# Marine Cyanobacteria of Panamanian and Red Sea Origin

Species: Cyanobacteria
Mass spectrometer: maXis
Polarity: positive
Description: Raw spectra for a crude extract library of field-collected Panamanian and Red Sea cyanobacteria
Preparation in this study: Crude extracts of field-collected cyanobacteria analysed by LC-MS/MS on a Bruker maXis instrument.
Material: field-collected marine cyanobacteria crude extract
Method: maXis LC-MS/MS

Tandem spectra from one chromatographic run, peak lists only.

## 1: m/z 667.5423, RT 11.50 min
122.0962=323; 133.0853=753; 161.1123=186; 177.1122=517; 179.1298=183; 195.2248=224; 211.2363=183; 221.1389=685; 251.1090=243; 253.2893=209; 265.1653=707; 283.8240=217; 290.1459=274; 297.3171=399; 298.3213=331; 340.1678=183; 341.3391=483; 342.3428=278; 353.2227=323; 385.3649=529; 386.3769=429; 390.7346=221; 407.2356=224; 415.2548=749; 416.2623=198; 450.2662=202; 486.3575=262; 568.5308=183; 623.5107=217; 624.5245=422; 649.5241=236; 663.5918=274; 664.4850=316; 665.4154=312; 665.4530=429; 665.4952=1000

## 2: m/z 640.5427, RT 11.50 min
133.0852=93; 137.0551=36; 151.0409=63; 153.0493=42; 157.0985=35; 171.0670=49; 177.1111=109; 184.8298=41; 201.1208=37; 228.1430=43; 243.1532=47; 263.1275=61; 265.1661=49; 275.1402=53; 281.1415=55; 289.1958=37; 292.1475=46; 293.1618=50; 294.1749=40; 311.2991=42; 316.3411=45; 317.1876=133; 365.1850=43; 371.2397=53; 388.2459=52; 423.2851=57; 477.3191=157; 579.4052=39; 579.4885=42; 623.5086=464; 624.5098=105; 637.4659=42; 637.5408=43; 638.4434=45; 638.4897=84; 640.5347=1000

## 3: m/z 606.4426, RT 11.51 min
105.0713=59; 149.0936=52; 189.1295=107; 190.1254=77; 193.1557=83; 200.1067=49; 202.1262=70; 217.1219=189; 235.1322=95; 248.1294=55; 258.1502=187; 259.1510=49; 266.1305=144; 271.2424=43; 276.1608=211; 277.1645=53; 308.2069=44; 320.2690=50; 322.1660=135; 323.1726=103; 336.1818=117; 364.1766=62; 382.1841=81; 434.2880=179; 435.2853=47; 494.3026=52; 558.4720=55; 586.4697=56; 588.5317=53; 602.4753=61; 603.4117=92; 603.4594=159; 604.4039=81; 604.5021=82; 604.5512=117; 606.4382=1000

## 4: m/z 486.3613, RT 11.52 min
111.1123=6; 192.1405=6; 202.1203=6; 222.1091=9; 223.1121=10; 234.1134=6; 248.1269=12; 262.1034=12; 263.1093=7; 266.1362=15; 290.1439=7; 374.2285=38; 375.2337=6; 402.3510=5; 414.4087=14; 415.4058=9; 416.4238=7; 468.1962=7; 483.4749=13; 484.3776=5; 484.4873=152; 484.5487=15; 486.3554=1000

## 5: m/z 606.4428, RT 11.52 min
121.0969=57; 172.1129=49; 189.1251=45; 190.1243=46; 216.1358=42; 217.1215=150; 230.1553=47; 234.1530=48; 235.1342=161; 248.1246=73; 258.1463=237; 259.1476=63; 266.1395=69; 276.1576=269; 277.1672=90; 280.1523=41; 322.1634=224; 323.1690=44; 336.1790=142; 364.1676=69; 365.1723=72; 434.2845=113; 494.3037=41; 586.4879=45; 588.4725=48; 588.5034=49; 602.4657=47; 603.4720=202; 603.5547=87; 603.6266=42; 604.3391=45; 604.3818=60; 604.4199=60; 604.4637=56; 604.5219=137; 606.4340=1000

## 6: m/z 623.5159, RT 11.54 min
88.9319=100; 133.0863=335; 145.0999=141; 177.1110=288; 181.1494=91; 183.2110=134; 192.1055=109; 192.1772=90; 195.1163=123; 222.1407=96; 232.1313=134; 234.1530=132; 252.1562=127; 265.1624=176; 279.7243=99; 284.2964=106; 294.1710=130; 296.1484=99; 297.3069=217; 308.2453=88; 341.3439=208; 371.2296=297; 385.3657=170; 451.3106=93; 473.2406=99; 510.3049=232; 510.9184=88; 562.4232=94; 579.4736=117; 602.5037=91; 620.4655=134; 620.5253=147; 621.4193=120; 621.4566=132; 621.5244=127; 623.5088=1000

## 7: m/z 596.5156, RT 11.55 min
133.0847=116; 160.0788=55; 177.1099=89; 178.1077=43; 183.2029=57; 193.1573=43; 205.1277=41; 205.1944=40; 212.2186=56; 221.1375=92; 222.1142=90; 278.2494=78; 283.1990=47; 287.1523=44; 292.2211=56; 311.2930=87; 312.2959=75; 319.2339=63; 327.1965=82; 341.3350=44; 342.3567=66; 413.9612=54; 442.3269=57; 458.3044=59; 523.4612=41; 525.4731=54; 576.4566=57; 579.4819=646; 580.4829=289; 581.4880=163; 593.4531=138; 593.5182=62; 594.3904=52; 594.4492=126; 594.5026=173; 596.5108=1000

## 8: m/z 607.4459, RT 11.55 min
136.0766=82; 149.0963=122; 172.1194=111; 173.1327=109; 177.1089=105; 190.1211=281; 191.7914=87; 217.1181=333; 218.1289=162; 221.7775=89; 235.1332=299; 258.1153=86; 258.1472=507; 276.1588=565; 277.1605=212; 294.1631=133; 304.1568=140; 306.2740=97; 322.1648=233; 324.1734=97; 336.1800=165; 364.1747=148; 382.1932=87; 434.2914=197; 435.3146=163; 494.3125=91; 546.0817=86; 570.4904=96; 571.8705=89; 588.5000=249; 603.4590=172; 604.4804=479; 604.5428=206; 605.4387=172; 605.5421=219; 607.4387=1000

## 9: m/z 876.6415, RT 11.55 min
118.1249=31; 133.0865=44; 175.0557=41; 177.1539=40; 222.1168=34; 237.1076=48; 255.1220=34; 287.1775=40; 301.1411=37; 321.1809=31; 369.3506=41; 373.2364=53; 374.2299=103; 413.2681=72; 432.2493=34; 486.3530=1000; 487.2925=54; 487.3554=376; 488.3603=133; 499.2173=48; 535.3980=34; 537.4514=62; 539.4653=41; 543.4559=35; 563.3466=41; 754.5033=37; 873.5509=55; 873.6352=48; 874.5815=97; 874.7121=41

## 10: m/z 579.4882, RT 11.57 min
105.0700=185; 117.0898=173; 133.0849=346; 146.1057=147; 161.1162=110; 177.1134=495; 178.1152=126; 181.0828=140; 182.1603=138; 221.1317=199; 232.2058=128; 283.1726=145; 295.2190=185; 311.2929=128; 312.2880=166; 327.1995=463; 328.2036=243; 337.2027=119; 341.3433=255; 464.4096=140; 467.2639=131; 468.2681=112; 491.4268=112; 540.3558=124; 560.4935=100; 562.4675=341; 562.5172=166; 576.5034=241; 576.5518=245; 577.3735=654; 577.5125=280; 579.4867=1000

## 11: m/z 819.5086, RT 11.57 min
135.1246=273; 222.1105=205; 252.0967=312; 259.1082=200; 259.2115=215; 284.1851=259; 301.0587=298; 309.2016=283; 311.2929=283; 321.2233=220; 340.2245=288; 352.2454=302; 403.1988=195; 414.2818=195; 423.3946=312; 462.2606=332; 464.3733=332; 474.2761=332; 486.3584=566; 487.3511=312; 517.2848=1000; 543.2834=468; 544.5425=215; 654.4149=351; 658.5790=200; 775.5253=346; 799.6021=283; 816.5235=229; 816.5724=424; 817.0754=278; 817.5021=380; 817.5847=541; 817.6833=220

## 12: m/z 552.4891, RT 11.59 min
133.0836=141; 134.0943=69; 157.0982=69; 173.1343=71; 177.1142=130; 178.1137=72; 179.0328=102; 254.2852=75; 265.1595=81; 266.1314=97; 283.1744=176; 284.2618=69; 293.2459=94; 306.1772=100; 311.2957=74; 312.2886=135; 326.3091=118; 369.1910=102; 378.2520=80; 426.2577=97; 511.2937=160; 511.3897=80; 512.2930=129; 513.4400=89; 533.4155=71; 534.0111=100; 535.4557=1000; 536.4581=357; 537.4734=105; 549.3633=118; 549.5179=302; 550.2316=91; 550.4451=119; 550.5344=365; 550.6199=72; 552.4816=584
